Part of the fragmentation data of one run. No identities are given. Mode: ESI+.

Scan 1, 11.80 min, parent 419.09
401.0949 999
400.2635 467
374.2148 155
383.0444 119
355.1755 92
373.1315 85
382.1855 70
372.1676 57
391.2780 53
402.3225 53
375.0808 49
357.2936 43
359.3307 42
387.0596 38
319.0928 38
377.1663 36

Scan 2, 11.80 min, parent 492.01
474.1323 999
473.1667 716
456.0469 213
446.0572 176
455.1951 133
447.2317 131
432.1326 103
448.2479 101
456.8892 100
427.1879 91
429.1715 87
430.1512 87
475.1637 86
458.9316 65
430.9859 58
385.2373 54
435.8080 47
346.2057 44

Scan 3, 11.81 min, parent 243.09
171.9563 999
198.0090 941
200.0388 893
225.0673 643
226.0070 372
215.9708 171
196.9805 136
200.9990 91
199.0902 82
207.1060 72
215.1210 62
224.2213 56
187.0154 43
222.1199 40
214.1683 38
210.9180 36
183.9425 33

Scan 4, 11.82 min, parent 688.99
670.2771 999
671.1660 959
644.1050 309
652.1480 199
652.9263 176
626.2479 156
669.7658 113
625.5560 113
645.0826 85
627.1719 80
600.2936 71
653.4922 69
628.0911 67
642.1437 62
630.2082 58
657.1995 54
635.2056 54
656.3601 50

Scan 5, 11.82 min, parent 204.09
186.0006 999
125.9207 490
167.9285 395
138.0010 117
176.0701 84
162.1261 80
143.9979 67
187.0155 54

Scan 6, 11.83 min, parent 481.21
463.1187 999
462.2138 414
444.9445 151
437.1848 138
436.2012 124
464.0589 123
418.2458 103
438.3348 89
435.1960 79
445.9382 78
417.1986 76
472.1966 76
453.1707 66
419.1410 56
471.4847 53
444.0870 44
426.9459 40
408.2197 37

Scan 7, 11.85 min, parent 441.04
423.0827 999
422.1797 576
405.0033 274
395.0690 182
396.1786 138
424.1141 113
377.1597 86
397.1576 79
404.0473 77
378.1651 71
408.1533 70
379.1740 57
394.1895 57
413.2508 47
409.0904 44
227.2558 40
381.1759 40
361.2165 32

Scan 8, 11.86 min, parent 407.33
389.0687 999
390.0879 205
361.1092 140
363.0846 128
371.1313 104
362.2069 60
345.1177 52
347.0516 40
332.9563 40
342.9939 39
379.1474 37
364.0649 32
344.3243 31

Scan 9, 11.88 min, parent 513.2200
495.1776 999
379.1399 415
496.2013 262
469.1962 129
361.2784 101
494.2998 84
380.1168 75
477.0404 71
481.2645 53
468.2132 52
451.2306 52
187.1357 45
431.1093 44
433.1499 39
467.1165 37
321.1952 36
362.2007 36
485.2239 34

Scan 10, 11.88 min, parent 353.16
335.0523 999
317.0639 179
336.0645 158
334.2513 149
307.0635 93
325.0511 77
308.1172 77
291.0885 68
344.7299 65
309.0863 56
310.3029 55
273.1582 52
311.2300 51
299.0187 44
289.2118 40
293.0912 32
321.1978 32
173.1272 31

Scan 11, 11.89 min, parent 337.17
319.0635 999
291.1131 155
301.0795 145
318.1900 100
292.1467 73
309.1108 69
319.9529 67
277.1205 58
293.1532 49
273.0472 46
275.0986 36
279.1273 32
283.1661 31
263.1046 30

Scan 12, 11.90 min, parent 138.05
95.9372 999
110.0428 884
119.9962 707
120.9182 337
96.9553 283
81.9550 175
68.9400 120
110.9642 92
95.0679 53
94.0415 32

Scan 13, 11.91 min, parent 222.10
204.0845 999
147.9561 480
130.0717 137
180.0277 114
194.1101 98
203.0978 88
177.0791 82
87.9830 76
176.0425 74
115.9400 67
205.0973 63
178.1938 57
102.0546 55
163.1341 54
161.9726 49
138.0300 48
175.0192 43
193.1248 41

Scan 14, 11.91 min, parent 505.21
487.1423 999
247.0352 248
259.0303 223
488.1783 220
469.2315 160
229.1448 127
486.3605 123
461.1834 86
459.1335 80
443.2029 72
477.0915 63
441.2569 46
407.3361 44
425.3005 42
423.2281 42
463.2439 41
451.1727 40
448.7241 35

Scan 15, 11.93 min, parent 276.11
258.0395 999
230.1227 210
248.0666 134
259.1443 129
234.0361 125
240.0849 117
232.1118 111
216.1632 100
247.2484 66
230.9396 53
220.1173 52
206.0990 45
218.0864 41
178.0933 39
241.0575 35
244.1876 34
214.0683 34
202.0408 32

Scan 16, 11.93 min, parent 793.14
774.4493 999
775.1838 935
749.3831 313
765.0507 144
776.2377 142
783.4964 130
784.6032 129
748.1177 124
729.6895 115
756.3963 114
757.4354 102
711.3905 98
770.9364 89
730.9991 84
747.3885 81
632.1132 70
274.2986 69
761.3620 68

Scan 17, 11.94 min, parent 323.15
305.0848 999
286.9608 143
279.0220 90
277.0709 86
259.0578 68
263.1422 65
306.0838 54
295.0062 45
223.1474 42
245.1044 39
269.0167 37
281.0662 33

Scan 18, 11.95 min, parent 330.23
312.0905 999
267.0825 428
313.0674 337
285.1540 161
284.1258 145
294.2139 100
286.1913 92
302.2143 87
270.1232 53
244.2962 46
268.0915 45
288.1533 44
287.1417 40
303.1292 37
260.2545 34
320.9294 31

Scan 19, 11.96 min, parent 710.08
692.2396 999
691.3021 847
665.3430 369
674.3186 317
673.2066 195
648.4446 166
666.1177 163
700.2668 163
645.9271 155
651.6926 125
581.1846 95
688.2065 81
693.4138 77
685.3338 77
630.1998 75
663.3379 72
675.2448 72
604.2363 67

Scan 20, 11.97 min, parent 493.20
475.1082 999
476.1298 210
457.0567 186
449.2291 90
447.1362 89
429.2310 63
466.3363 56
439.2711 54
450.0800 48
461.1434 47
458.1065 44
431.3329 43
448.1023 35
464.8015 34
458.8905 34
351.1352 33
410.9637 30

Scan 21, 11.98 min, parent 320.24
216.1675 999
260.1383 706
278.1260 658
302.0084 383
156.0794 381
218.2070 218
303.0793 98
174.0685 82
158.0883 69
274.0136 57
102.8823 43
276.1890 43
292.1378 40
284.1677 38

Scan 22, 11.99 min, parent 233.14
215.0482 999
177.0651 377
190.9955 289
205.1217 227
175.0666 215
163.0537 197
218.0827 167
189.0879 153
216.0824 122
149.0310 121
187.1065 98
190.1093 92
172.9985 83
157.1018 75
203.1269 67
188.0686 64
161.0919 56
199.2221 53

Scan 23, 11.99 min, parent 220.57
203.1035 999
201.9906 618
192.0009 215
193.0838 178
175.0044 177
176.0175 137
177.9118 135
179.0840 134
176.9397 124
174.1275 111
189.0820 73
149.0223 60
160.9432 59
136.8647 44
165.0270 42
190.0409 40
138.8781 38
185.0972 38

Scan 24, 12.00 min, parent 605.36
587.0455 999
588.0549 910
569.2000 127
561.2086 121
394.2444 69
588.6123 67
562.1924 60
570.1780 59
543.1804 57
541.2802 54
525.2809 41
497.4708 40
327.1254 35
572.9297 33
438.0945 33

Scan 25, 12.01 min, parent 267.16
249.0728 999
209.1590 164
221.0846 145
239.0783 120
231.1534 114
206.9705 95
223.0734 85
250.0914 82
203.1440 65
167.0339 59
225.1575 57
213.0368 50
224.1622 35
185.0552 34
235.1500 33
193.0277 32
191.0987 31

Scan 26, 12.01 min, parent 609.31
591.1636 999
433.3163 408
592.0718 296
573.1205 210
389.2997 206
565.1716 157
521.2476 155
477.2096 128
590.5943 104
434.2114 98
582.0822 83
586.7372 79
577.0354 77
547.2607 69
345.2335 67
545.3114 63
478.6805 62
566.1387 62

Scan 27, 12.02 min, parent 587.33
569.1466 999
393.1104 376
570.0977 345
349.1663 249
551.1979 215
437.3934 170
305.2025 157
543.1149 141
283.1829 139
577.6537 112
541.0830 92
261.0692 92
544.2807 82
578.1644 81
239.1207 78
523.0805 70
568.1812 70
578.7966 67

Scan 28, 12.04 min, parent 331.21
313.1027 999
285.0861 163
294.9906 91
313.9430 90
287.0729 88
298.9117 81
303.1938 79
267.1516 48
273.3040 39
286.1794 35
289.2481 35
257.0273 34
221.2704 33
267.9553 32
271.1497 31

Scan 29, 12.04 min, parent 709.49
691.0486 999
692.2284 359
673.2698 208
691.6583 202
699.9156 99
665.1722 91
655.0673 83
647.2923 80
632.3955 65
664.0815 56
659.7553 56
629.1987 54
524.0907 53
630.1792 52
687.5391 50
673.9874 48
681.3453 48
537.1346 45

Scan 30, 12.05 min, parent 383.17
365.1023 999
339.1160 224
346.9385 159
365.9706 129
337.0776 98
355.0382 87
319.2611 54
340.1624 49
348.2159 44
338.1770 40
303.1824 39
328.8154 37
309.1134 34
341.3800 32
364.2599 32
188.0305 31
323.0000 30

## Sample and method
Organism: Ircinia campana
Acquired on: 7T LTQ FT Ultra, Thermo Fisher Scientific
Run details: method: reverse phase LC, positive ESI, FT-ICR; setting: near-shore hard bottom reef; material: seawater dissolved organic matter extract; treatment: exhalent seawater
Project: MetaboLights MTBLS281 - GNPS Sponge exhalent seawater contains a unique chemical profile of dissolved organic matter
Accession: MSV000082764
